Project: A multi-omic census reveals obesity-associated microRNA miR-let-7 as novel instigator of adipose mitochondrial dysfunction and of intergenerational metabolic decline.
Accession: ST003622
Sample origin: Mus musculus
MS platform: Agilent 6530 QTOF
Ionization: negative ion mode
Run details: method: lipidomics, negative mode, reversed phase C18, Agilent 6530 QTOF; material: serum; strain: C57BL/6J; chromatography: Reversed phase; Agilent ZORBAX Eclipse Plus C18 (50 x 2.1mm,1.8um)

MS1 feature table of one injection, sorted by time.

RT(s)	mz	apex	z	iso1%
423	283.037	1.6e3	-	-
423	311.172	1.2e3	-	-
424	677.534	1.3e3	-	-
424	884.667	1.0e3	-	-
424	754.578	1.8e3	-	-
424	203.030	1.3e3	-	-
424	487.306	1.1e3	-	-
425	885.581	1.3e3	-	-
425	118.972	1.1e3	-	-
425	358.999	1.4e3	-	-
425	701.532	1.2e3	-	-
425	838.594	1.2e3	-	-
426	860.580	2.0e3	1	59
426	721.546	1.9e3	-	-
426	409.406	1.3e3	-	-
427	828.598	1.5e3	1	54
427	716.597	1.4e3	1	70
427	340.127	1.2e3	-	-
427	325.187	1.2e3	-	-
427	319.234	1.2e3	-	-
427	475.210	1.1e3	-	-
427	886.596	2.5e3	1	65
427	353.206	2.0e3	-	-
427	794.616	1.6e3	1	57
427	880.667	1.4e3	1	53
428	401.142	1.2e3	-	-
428	684.615	1.2e3	-	-
428	444.985	1.1e3	-	-
429	862.594	2.3e3	1	66
429	155.004	2.0e3	-	-
429	225.017	1.4e3	-	-
429	423.147	1.5e3	-	-
429	441.255	1.1e3	-	-
429	401.136	1.1e3	-	-
430	628.545	2.4e3	1	51
430	197.052	2.1e3	-	-
430	695.002	1.1e3	-	-
431	159.080	1.4e3	-	-
431	706.564	1.1e3	-	-
431	682.608	1.1e3	-	-
431	130.947	1.6e3	-	-
431	430.160	1.3e3	-	-
432	1197.757	1.6e3	1	90
432	134.050	1.4e3	-	-
432	337.229	1.3e3	-	-
432	160.063	1.1e3	-	-
432	1211.755	1.1e3	-	-
433	309.177	2.5e3	-	-
433	179.058	1.4e3	-	-
433	202.036	1.2e3	-	-
433	572.433	1.8e3	-	-
433	195.091	1.2e3	-	-
434	710.628	1.6e3	1	55
434	113.074	2.6e3	-	-
434	221.006	1.2e3	-	-
434	401.136	1.1e3	-	-
435	171.100	1.3e3	-	-
435	181.073	1.6e3	-	-
435	202.033	1.1e3	-	-
436	806.603	2.5e3	1	48
436	179.061	1.4e3	-	-
436	682.602	1.4e3	-	-
436	277.187	2.1e3	-	-
436	160.978	1.6e3	-	-
436	151.002	1.6e3	-	-
436	155.034	1.3e3	-	-
436	482.153	1.2e3	-	-
437	956.703	2.8e3	1	52
437	223.144	2.1e3	-	-
437	155.010	1.9e3	-	-
437	297.087	1.3e3	-	-
437	1119.712	1.2e3	-	-
437	655.569	2.7e3	-	-
437	618.582	2.4e3	1	53
437	656.563	2.3e3	1	48
437	886.695	2.2e3	-	-
437	169.065	1.2e3	-	-
438	618.587	2.0e3	1	63
438	118.973	1.2e3	-	-
438	859.672	2.8e3	1	70
438	697.547	2.3e3	1	43
438	1037.711	2.1e3	1	63
438	282.255	1.7e3	-	-
438	375.181	1.4e3	-	-
438	888.706	1.4e3	1	47
438	321.003	1.2e3	-	-
439	942.689	1.4e3	-	-
439	940.700	1.1e3	-	-
439	834.646	2.7e3	1	48
439	833.646	2.7e3	-	-
439	887.698	1.2e3	-	-
440	489.284	2.1e3	-	-
440	939.695	1.9e3	-	-
440	864.663	1.5e3	1	55
440	321.006	1.4e3	-	-
440	970.711	1.1e3	1	72
441	217.127	2.3e3	-	-
441	269.093	1.6e3	-	-
441	423.146	1.4e3	-	-
441	212.102	1.1e3	-	-
441	234.979	1.2e3	-	-
442	422.137	2.2e3	-	-
442	531.004	1.3e3	-	-
443	782.625	1.5e3	-	-
443	401.139	1.3e3	-	-
443	737.596	1.3e3	-	-
443	233.031	1.2e3	-	-
444	826.677	2.8e3	1	55
444	376.105	2.3e3	-	-
444	159.081	1.4e3	-	-
444	288.016	1.2e3	-	-
444	482.158	1.1e3	-	-
445	655.580	1.9e3	-	-
445	359.001	1.8e3	-	-
445	269.090	1.6e3	-	-
445	454.120	1.3e3	-	-
445	269.249	1.1e3	-	-
445	657.563	1.1e3	-	-
446	695.638	2.0e3	-	-
446	808.649	1.2e3	-	-
446	423.141	1.2e3	-	-
446	101.002	1.9e3	-	-
446	160.979	1.7e3	-	-
446	449.004	1.4e3	-	-
446	101.022	1.3e3	-	-
446	485.008	1.1e3	-	-
447	415.309	1.6e3	-	-
447	403.008	1.2e3	-	-
447	202.033	1.1e3	-	-
447	684.611	1.1e3	-	-
447	708.602	1.6e3	1	49
448	179.063	1.3e3	-	-
448	729.644	1.1e3	-	-
448	669.622	2.2e3	-	-
448	337.228	1.6e3	-	-
448	234.980	1.2e3	-	-
448	732.600	1.1e3	-	-
448	754.634	1.1e3	-	-
449	676.585	2.2e3	-	-
449	397.229	1.5e3	-	-
449	730.615	1.2e3	-	-
449	325.186	1.1e3	-	-
449	203.032	1.5e3	-	-
449	782.614	1.2e3	1	65
450	707.599	2.8e3	-	-
450	644.596	2.1e3	1	52
450	734.624	1.2e3	-	-
450	352.219	1.1e3	-	-
450	636.593	1.1e3	-	-
450	723.563	2.7e3	-	-
450	309.178	2.7e3	-	-
451	710.631	1.1e3	-	-
451	441.000	1.1e3	-	-
452	702.604	2.3e3	-	-
452	727.630	2.4e3	-	-
452	642.560	1.6e3	-	-
453	727.623	2.8e3	1	66
453	441.006	1.2e3	-	-
453	754.653	1.9e3	1	51
453	159.080	1.5e3	-	-
453	225.020	1.3e3	-	-
453	824.608	1.2e3	1	80
454	202.035	1.3e3	-	-
454	352.214	1.1e3	-	-
454	499.175	1.3e3	-	-
455	353.206	1.9e3	-	-
455	403.011	1.2e3	-	-
455	233.033	1.1e3	-	-
455	482.153	1.1e3	-	-
456	423.139	1.4e3	-	-
456	670.585	1.1e3	-	-
456	113.074	2.5e3	-	-
456	423.422	2.0e3	-	-
456	253.035	1.5e3	-	-
456	826.998	1.1e3	-	-
457	668.594	2.4e3	-	-
457	926.683	2.4e3	-	-
457	856.686	2.0e3	1	63
457	291.204	1.5e3	-	-
457	203.028	1.4e3	-	-
458	300.011	2.4e3	-	-
458	808.630	1.8e3	1	59
458	669.591	1.7e3	-	-
458	151.002	1.5e3	-	-
458	810.911	1.5e3	1	70
458	746.596	1.4e3	1	59
458	340.129	1.4e3	-	-
458	670.576	1.3e3	1	54
458	632.599	1.1e3	-	-
459	217.125	2.7e3	-	-
459	892.685	1.8e3	1	68
459	499.172	1.6e3	-	-
459	195.085	1.3e3	-	-
459	288.027	1.5e3	-	-
460	930.726	2.1e3	1	66
460	869.665	1.4e3	-	-
460	118.975	1.2e3	-	-
460	171.103	1.1e3	-	-
460	179.060	1.4e3	-	-
460	146.976	1.4e3	-	-
460	454.124	1.2e3	-	-
461	523.001	1.2e3	-	-
461	984.743	2.7e3	1	89
461	225.017	1.5e3	-	-
462	113.992	1.8e3	-	-
462	202.038	1.3e3	-	-
463	668.609	1.9e3	-	-
463	531.002	1.4e3	-	-
463	375.183	1.2e3	-	-
463	960.742	2.5e3	1	68
464	401.138	1.2e3	-	-
464	746.624	1.2e3	-	-
464	288.019	1.2e3	-	-
465	822.644	1.6e3	1	57
465	447.033	1.4e3	-	-
465	146.972	1.2e3	-	-
465	744.631	1.8e3	-	-
465	796.631	1.5e3	-	-
465	403.124	1.1e3	-	-
466	710.652	1.4e3	-	-
466	219.012	1.3e3	-	-
466	695.011	1.2e3	-	-
466	225.021	1.4e3	-	-
466	269.249	1.3e3	-	-
466	352.216	1.2e3	-	-
467	745.632	1.2e3	-	-
467	718.615	1.7e3	1	57
467	441.000	1.3e3	-	-
468	217.123	2.6e3	-	-
468	311.172	1.8e3	-	-
468	325.185	1.1e3	-	-
468	291.203	2.2e3	-	-
468	1010.757	2.2e3	1	74
468	715.624	1.9e3	1	60
468	282.255	1.7e3	-	-
468	98.943	1.1e3	-	-
468	650.609	1.1e3	1	63
469	309.179	2.4e3	-	-
469	227.204	1.5e3	-	-
469	742.651	1.4e3	1	51
469	474.405	1.3e3	-	-
469	832.624	1.2e3	1	58
469	986.757	2.6e3	1	63
469	203.031	1.4e3	-	-
470	221.000	1.6e3	-	-
470	552.038	1.1e3	-	-
470	285.185	2.5e3	-	-
470	738.659	2.5e3	-	-
470	241.220	1.2e3	-	-
471	656.882	1.1e3	-	-
471	470.033	1.4e3	-	-
471	366.997	1.3e3	-	-
471	240.982	1.2e3	-	-
471	319.234	1.2e3	-	-
471	301.009	1.1e3	-	-
472	134.049	1.5e3	-	-
472	269.248	1.3e3	-	-
472	155.033	1.2e3	-	-
473	305.219	2.4e3	-	-
473	337.233	1.7e3	-	-
473	739.664	1.3e3	-	-
473	381.231	1.1e3	-	-
475	155.004	2.0e3	-	-
475	159.079	1.4e3	-	-
475	217.126	2.4e3	-	-
475	684.980	1.2e3	-	-
475	171.099	1.0e3	-	-
476	409.312	1.3e3	-	-
476	202.032	1.0e3	-	-
476	155.006	2.1e3	-	-
477	197.052	1.8e3	-	-
477	138.022	1.3e3	-	-
477	358.999	1.7e3	-	-
477	269.091	1.5e3	-	-
477	118.973	1.4e3	-	-
477	288.019	1.3e3	-	-
478	341.114	1.6e3	-	-
479	221.003	1.8e3	-	-
479	365.033	1.3e3	-	-
479	531.004	1.5e3	-	-
479	833.009	1.1e3	-	-
480	353.209	1.6e3	-	-
480	478.993	1.1e3	-	-
480	195.084	1.1e3	-	-
480	240.101	1.1e3	-	-
480	363.250	1.1e3	-	-
480	138.024	1.4e3	-	-
481	203.031	1.6e3	-	-
481	552.036	1.3e3	-	-
482	765.627	1.1e3	-	-
482	239.004	1.1e3	-	-
482	365.021	1.1e3	-	-
482	269.095	1.3e3	-	-
482	567.012	1.2e3	-	-
482	297.085	1.2e3	-	-
482	527.700	1.1e3	-	-
483	223.144	2.3e3	-	-
483	375.183	1.4e3	-	-
483	340.126	1.1e3	-	-
483	523.009	1.1e3	-	-
483	221.000	1.5e3	-	-
483	397.229	1.4e3	-	-
483	965.998	1.3e3	-	-
483	737.629	1.1e3	-	-
484	658.590	1.8e3	1	56
484	284.991	1.1e3	-	-
484	526.990	1.2e3	-	-
485	722.666	2.6e3	1	54
485	233.032	1.2e3	-	-
485	365.032	1.2e3	-	-
485	202.035	1.1e3	-	-
486	485.009	1.5e3	-	-
486	454.119	1.2e3	-	-
486	810.654	1.2e3	1	60
486	401.135	1.1e3	-	-
486	155.005	2.2e3	-	-
486	710.640	1.8e3	-	-
486	340.129	1.3e3	-	-
487	751.009	1.5e3	-	-
487	826.622	1.5e3	-	-
487	240.981	1.3e3	-	-
487	299.147	1.1e3	-	-
487	401.142	1.1e3	-	-
487	756.668	2.0e3	-	-
488	664.626	2.3e3	1	52
488	826.628	1.6e3	-	-
488	441.004	1.4e3	-	-
488	786.673	1.3e3	1	51
488	686.607	1.1e3	-	-
488	367.360	1.2e3	-	-
488	732.628	1.1e3	1	54
488	301.011	1.3e3	-	-
488	319.234	1.1e3	-	-
489	728.659	2.7e3	-	-
489	704.618	2.5e3	1	48
489	225.021	1.4e3	-	-
489	423.144	1.3e3	-	-
489	499.039	1.1e3	-	-
489	179.059	1.3e3	-	-
489	234.978	1.2e3	-	-
489	806.651	1.2e3	-	-
490	724.650	2.3e3	1	65
490	755.658	1.4e3	-	-
490	202.032	1.2e3	-	-
490	668.635	1.1e3	-	-
491	1012.775	2.8e3	1	77
491	337.229	1.3e3	-	-
491	155.032	1.2e3	-	-
491	441.258	1.1e3	-	-
491	698.619	2.8e3	1	37
491	253.035	1.5e3	-	-
491	299.149	1.2e3	-	-
491	366.997	1.2e3	-	-
492	291.202	1.9e3	-	-
492	751.011	1.1e3	-	-
492	403.008	1.6e3	-	-
493	113.074	2.3e3	-	-
493	101.005	1.9e3	-	-
493	282.257	1.5e3	-	-
493	401.140	1.2e3	-	-
493	1014.788	1.7e3	1	73
494	367.000	1.2e3	-	-
494	146.975	1.2e3	-	-
494	499.170	1.1e3	-	-
494	423.138	1.3e3	-	-
495	397.231	1.2e3	-	-
495	422.135	2.8e3	-	-
496	202.034	1.4e3	-	-
496	720.650	1.2e3	-	-
496	520.969	1.1e3	-	-
496	277.188	1.6e3	-	-
496	337.233	1.5e3	-	-
497	353.207	1.9e3	-	-
497	983.001	1.2e3	-	-
497	697.631	1.5e3	-	-
497	179.062	1.5e3	-	-
497	234.982	1.2e3	-	-
497	1038.786	1.1e3	-	-
498	155.004	2.3e3	-	-
498	552.039	1.5e3	-	-
498	221.004	1.6e3	-	-
498	181.074	1.4e3	-	-
498	523.001	1.1e3	-	-
499	335.037	1.8e3	-	-
499	202.033	1.5e3	-	-
499	160.063	1.2e3	-	-
499	146.973	1.1e3	-	-
499	101.022	1.6e3	-	-
499	417.038	1.5e3	-	-
500	269.094	1.5e3	-	-
500	751.009	1.4e3	-	-
500	217.125	2.5e3	-	-
500	113.074	2.4e3	-	-
500	118.973	1.5e3	-	-
501	151.003	1.6e3	-	-
501	219.009	1.4e3	-	-
501	526.990	1.2e3	-	-
501	383.175	1.1e3	-	-
501	477.470	1.3e3	-	-
502	983.007	1.8e3	-	-
